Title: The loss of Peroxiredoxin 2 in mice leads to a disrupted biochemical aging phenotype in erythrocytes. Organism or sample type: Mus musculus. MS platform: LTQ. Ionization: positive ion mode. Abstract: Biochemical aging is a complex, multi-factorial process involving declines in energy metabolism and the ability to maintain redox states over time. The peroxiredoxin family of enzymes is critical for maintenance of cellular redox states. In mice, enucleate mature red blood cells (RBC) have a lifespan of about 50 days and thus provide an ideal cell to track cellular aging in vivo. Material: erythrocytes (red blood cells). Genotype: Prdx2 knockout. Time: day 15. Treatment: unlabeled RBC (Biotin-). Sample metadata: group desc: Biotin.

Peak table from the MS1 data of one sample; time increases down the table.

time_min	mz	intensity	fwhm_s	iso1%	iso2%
4.87	851.6	4.3e4	1	-	-
4.87	713.4	3.2e4	3	-	-
4.87	708.3	3.1e4	2	-	-
4.87	709.8	2.7e4	3	-	-
4.87	459.2	2.7e4	2	-	-
4.87	680.5	2.7e4	3	-	-
4.87	566.1	2.6e4	3	-	-
4.87	461.3	2.1e4	2	-	-
4.87	478.8	8.7e3	4	-	-
4.87	733.5	5.7e4	2	-	-
4.87	624.4	5.4e4	3	-	-
4.87	725.8	5.2e4	2	-	-
4.87	850.3	3.4e4	2	-	-
4.87	697.9	2.9e4	4	-	-
4.87	714.8	1.7e4	2	-	-
4.87	876.4	1.3e4	2	-	-
4.87	868.2	9.1e3	2	-	-
4.87	480.1	8.1e3	3	-	-
4.88	644.6	5.0e4	2	46	-
4.88	747.7	2.3e4	2	-	-
4.88	714.1	2.3e4	2	-	-
4.88	499.3	2.2e4	2	-	-
4.88	523.1	1.0e4	6	-	-
4.88	555.7	8.7e3	2	-	-
4.89	580.2	3.3e4	2	-	-
4.89	649.6	3.2e4	2	-	-
4.89	769.8	2.6e4	2	-	-
4.89	685.6	1.6e4	3	-	-
4.89	310.1	9.6e3	3	-	-
4.89	400.3	9.4e3	3	-	-
4.90	411.9	5.0e4	7	-	-
4.90	423.2	2.4e4	3	-	-
4.90	416.3	2.3e4	9	-	-
4.90	432.2	1.7e4	6	-	-
4.90	387.5	1.6e4	7	-	-
4.90	424.4	1.4e4	2	-	-
4.90	121.2	8.3e3	4	-	-
4.90	467.2	8.3e3	4	-	-
4.90	341.1	7.8e3	4	-	-
4.91	343.2	4.2e4	2	-	-
